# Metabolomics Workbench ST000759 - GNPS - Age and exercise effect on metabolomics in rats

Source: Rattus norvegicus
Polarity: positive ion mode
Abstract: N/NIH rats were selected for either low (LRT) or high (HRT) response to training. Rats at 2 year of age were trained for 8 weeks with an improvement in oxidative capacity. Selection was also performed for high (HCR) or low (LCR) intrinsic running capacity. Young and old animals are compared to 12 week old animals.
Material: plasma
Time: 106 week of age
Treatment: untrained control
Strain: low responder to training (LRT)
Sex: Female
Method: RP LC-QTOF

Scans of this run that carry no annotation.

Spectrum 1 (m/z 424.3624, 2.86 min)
424.360:100 407.370:3 407.339:38 407.305:2 389.304:3 389.265:2 337.217:4 239.149:66 208.171:6 195.121:5 177.111:12 151.095:2 149.016:2 133.085:20 100.112:1 89.062:11 88.114:4 69.072:2

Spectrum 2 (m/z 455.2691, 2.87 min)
455.272:73 395.249:22 335.228:17 321.210:100 191.014:3

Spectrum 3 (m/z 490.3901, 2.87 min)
490.391:100 472.411:3 447.285:13 407.186:9 391.282:4 149.020:4 129.052:1 100.113:50 88.117:2 83.085:2

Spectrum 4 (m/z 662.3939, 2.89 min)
662.393:100 660.142:2 561.242:1 556.250:3 552.251:7 520.260:2 444.214:1 442.276:1 433.155:2 379.286:3 369.354:1 344.305:3 184.072:1 132.140:3 132.113:2 120.057:1 115.082:1 88.114:15

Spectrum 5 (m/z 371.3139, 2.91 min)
355.070:52 354.344:26 354.296:14 353.293:22 336.277:6 310.307:11 284.193:10 284.160:9 268.265:10 267.005:7 250.977:7 147.065:15 129.055:26 111.043:14 102.130:12 101.061:18 88.113:100 59.062:39

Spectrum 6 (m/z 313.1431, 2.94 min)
296.150:2 295.305:2 294.951:5 239.068:5 229.160:3 221.165:2 205.088:31 149.023:100 132.888:2 121.029:9 100.116:2 91.054:81 88.113:4 65.041:4 59.062:3

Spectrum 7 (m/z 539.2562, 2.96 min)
539.257:100 521.379:6 483.192:10 479.269:2 479.193:1 477.257:1 333.088:1 253.130:2 231.078:7 185.073:3 184.074:9 175.016:10 159.082:24 145.064:1 144.058:2 131.086:3 107.049:4 104.109:2

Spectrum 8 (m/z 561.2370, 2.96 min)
561.237:100 543.460:1 526.358:1 505.145:1 502.318:1 502.286:3 501.258:1 501.137:1 501.122:1 501.094:1 478.327:1 474.275:1 441.088:1 440.951:2 309.123:1 88.113:1

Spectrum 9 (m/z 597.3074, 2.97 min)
597.316:100 580.497:2 580.424:3 580.380:5 562.494:3 544.374:4 537.281:34 510.343:3 493.242:2 470.370:2 455.137:16 404.366:13 403.350:4 403.204:8 219.174:9 165.091:2 147.042:2 59.064:8

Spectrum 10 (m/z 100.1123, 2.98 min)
100.115:90 83.087:81 58.066:5 55.057:100 53.041:3

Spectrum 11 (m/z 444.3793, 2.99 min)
444.381:100 427.370:5 427.310:8 427.288:2 409.317:2 399.276:2 399.251:2 384.251:7 384.232:2 381.365:2 324.252:4 324.229:40 323.227:14 315.183:4 310.216:7 185.117:3 100.114:2 59.062:39

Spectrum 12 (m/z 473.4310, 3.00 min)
473.429:79 413.262:25 88.113:100 88.074:3 59.062:12

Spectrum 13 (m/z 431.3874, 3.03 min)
431.387:100 371.218:1 244.190:18 228.200:13 227.184:8 226.182:2 208.179:4 193.154:2 175.147:5 173.131:13 163.149:4 147.123:1 117.076:1 95.087:5 88.113:5 59.059:4

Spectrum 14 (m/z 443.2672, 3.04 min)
443.263:17 383.289:4 383.274:3 383.246:19 323.225:100 309.212:14

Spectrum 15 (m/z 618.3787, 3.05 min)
618.373:100 573.325:2 573.310:1 559.208:1 531.270:6 263.129:2 161.136:2 119.084:1 88.113:47

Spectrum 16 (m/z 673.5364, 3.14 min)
673.534:60 613.498:5 389.263:5 367.282:17 329.242:100

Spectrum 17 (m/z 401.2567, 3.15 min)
383.242:14 366.162:2 360.215:7 343.198:7 341.211:9 341.097:26 341.087:4 323.220:100 318.148:6 312.297:50 255.125:5 239.124:4 187.103:5 159.107:3 88.114:6 81.073:3 59.066:3 59.060:4

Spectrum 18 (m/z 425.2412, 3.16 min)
425.241:100 408.335:7 384.253:13 383.251:4 367.311:3 367.280:43 367.220:8 365.295:4 343.191:10 324.225:33 323.227:20 307.257:4 240.159:3 239.148:8 238.147:3 133.084:8 80.949:29 59.062:2

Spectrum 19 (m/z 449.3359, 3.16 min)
449.334:69 389.257:30 372.094:3 367.281:100 361.101:2 315.230:6 315.214:2 243.019:10 117.010:4 104.992:7 59.063:34

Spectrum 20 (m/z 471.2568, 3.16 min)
471.256:100 454.322:1 454.296:4 454.230:1 436.291:13 413.267:2 328.292:15 327.289:2 323.226:2 166.031:1 127.015:1

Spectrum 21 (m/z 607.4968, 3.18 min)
607.497:66 341.235:3 323.226:100

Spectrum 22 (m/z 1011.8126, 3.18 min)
1011.813:100 727.540:12 667.517:86 653.506:3 635.494:3 309.211:4

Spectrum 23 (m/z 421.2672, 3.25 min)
421.269:100 404.357:5 403.376:4 403.261:5 386.340:8 361.046:4 338.969:11 338.215:6 338.146:4 321.141:6 300.990:7 275.006:4 257.002:23 256.965:4 198.962:5 169.025:76 112.999:16 88.113:23

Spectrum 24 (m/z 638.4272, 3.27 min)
638.427:100 621.311:1 582.271:1 59.063:18

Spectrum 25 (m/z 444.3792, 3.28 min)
444.379:100 427.382:2 427.317:1 427.299:2 409.393:1 384.290:1 384.257:2 324.230:6 323.229:2 315.181:1 88.112:1 59.063:43

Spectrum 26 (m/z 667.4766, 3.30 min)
667.475:100 650.350:17 607.489:12 607.294:29 607.185:7 605.235:2 570.450:7 563.250:17 432.255:6 413.262:12 323.238:2 323.217:3 309.211:5 103.131:2 102.133:2 88.113:35 88.079:10 59.062:4

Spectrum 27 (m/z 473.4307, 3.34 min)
473.431:15 414.270:3 413.265:100 353.234:6 301.140:5 88.113:17 59.063:7

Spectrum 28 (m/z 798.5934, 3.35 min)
798.587:21 408.310:3 391.283:100 279.158:8 261.148:3 167.033:6 149.023:17

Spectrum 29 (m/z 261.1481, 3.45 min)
226.180:19 219.092:6 201.100:22 201.060:32 201.020:11 160.034:13 159.046:13 159.030:39 158.995:5 141.039:21 140.996:6 140.984:12 139.997:21 138.999:9 99.978:39 98.975:100 88.115:17 54.989:6

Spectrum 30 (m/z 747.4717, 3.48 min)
747.474:61 730.445:14 674.377:32 618.317:100 600.310:11 562.255:37 544.245:7 506.189:36 456.216:7 438.204:13 400.154:9 382.143:7 357.360:6 356.355:8 294.107:5 276.099:12 178.095:5 177.091:10
